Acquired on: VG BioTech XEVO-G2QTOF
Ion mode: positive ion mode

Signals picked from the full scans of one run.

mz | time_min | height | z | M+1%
129.053 | 4.21 | 9.6e1 | - | -
135.117 | 4.52 | 5.5e1 | - | -
608.301 | 4.60 | 1.1e2 | - | -
590.272 | 4.61 | 2.6e2 | - | -
283.170 | 4.61 | 1.1e2 | - | -
608.280 | 4.61 | 8.5e1 | - | -
123.080 | 4.61 | 3.8e1 | - | -
591.291 | 4.61 | 9.0e1 | - | -
609.292 | 4.61 | 8.0e1 | - | -
572.265 | 4.61 | 6.9e1 | - | -
274.101 | 4.96 | 6.4e1 | - | -
792.356 | 4.96 | 1.5e2 | - | -
810.344 | 4.97 | 6.8e2 | - | -
792.343 | 4.97 | 1.8e2 | 1 | 43
812.348 | 4.97 | 1.4e2 | - | -
812.366 | 4.98 | 5.9e1 | - | -
423.204 | 5.23 | 1.5e2 | - | -
422.198 | 5.25 | 3.0e2 | - | -
169.087 | 5.25 | 1.6e2 | - | -
629.292 | 5.27 | 2.0e1 | - | -
776.339 | 5.28 | 2.3e2 | - | -
794.357 | 5.29 | 1.4e3 | 1 | 49
179.046 | 5.29 | 8.9e1 | - | -
145.056 | 5.30 | 1.4e2 | - | -
795.369 | 5.31 | 2.5e2 | - | -
719.347 | 5.36 | 8.6e1 | - | -
737.336 | 5.36 | 1.1e3 | 1 | 39
719.314 | 5.37 | 2.2e2 | - | -
217.082 | 5.37 | 1.0e2 | - | -
125.092 | 5.58 | 1.1e2 | - | -
169.088 | 5.69 | 5.5e1 | - | -
569.228 | 5.84 | 2.0e2 | - | -
301.178 | 5.84 | 4.8e1 | - | -
125.095 | 5.85 | 2.4e2 | - | -
169.086 | 5.87 | 2.3e3 | 1 | 14
531.217 | 5.87 | 1.6e2 | - | -
567.227 | 5.88 | 1.7e3 | 1 | 36
125.060 | 5.88 | 1.2e2 | - | -
433.237 | 5.88 | 1.0e2 | - | -
533.209 | 5.88 | 2.3e1 | - | -
549.217 | 5.89 | 9.0e1 | - | -
153.090 | 5.89 | 5.5e1 | - | -
405.243 | 5.89 | 3.8e1 | - | -
531.200 | 5.90 | 8.5e1 | - | -
81.072 | 5.91 | 3.6e1 | - | -
123.080 | 5.93 | 2.3e2 | - | -
123.080 | 6.03 | 1.4e2 | - | -
433.241 | 6.88 | 4.5e2 | - | -
976.537 | 6.88 | 1.0e2 | - | -
469.259 | 6.89 | 1.3e3 | 1 | 32
283.169 | 6.89 | 7.8e2 | - | -
169.087 | 6.89 | 5.3e2 | 1 | 14
301.180 | 6.89 | 2.8e2 | - | -
973.528 | 6.90 | 1.6e3 | 1 | 71
451.250 | 6.90 | 2.0e2 | - | -
263.137 | 6.91 | 3.4e1 | - | -
111.021 | 9.59 | 5.5e1 | - | -
111.021 | 9.78 | 3.0e1 | - | -
109.100 | 10.89 | 8.2e1 | - | -
95.086 | 10.89 | 5.4e1 | - | -
142.123 | 11.36 | 1.9e2 | - | -
608.293 | 11.40 | 6.1e2 | 1 | 24
606.268 | 11.40 | 7.6e1 | - | -
547.275 | 11.40 | 2.0e2 | - | -
460.222 | 11.40 | 3.6e1 | - | -
142.122 | 11.61 | 2.0e2 | - | -
101.071 | 11.61 | 6.2e1 | - | -
143.122 | 11.62 | 2.7e1 | - | -
142.119 | 11.68 | 1.7e2 | - | -
338.341 | 11.88 | 7.1e2 | 1 | 30
321.318 | 11.88 | 1.1e2 | - | -
147.930 | 12.08 | 1.6e2 | - | -
149.930 | 12.22 | 1.4e2 | - | -
147.931 | 12.34 | 1.1e2 | - | -
142.122 | 12.75 | 3.3e2 | - | -
97.967 | 13.41 | 7.0e1 | - | -
97.968 | 13.64 | 4.5e1 | - | -
97.967 | 13.73 | 7.0e1 | - | -
97.968 | 14.04 | 6.0e1 | - | -
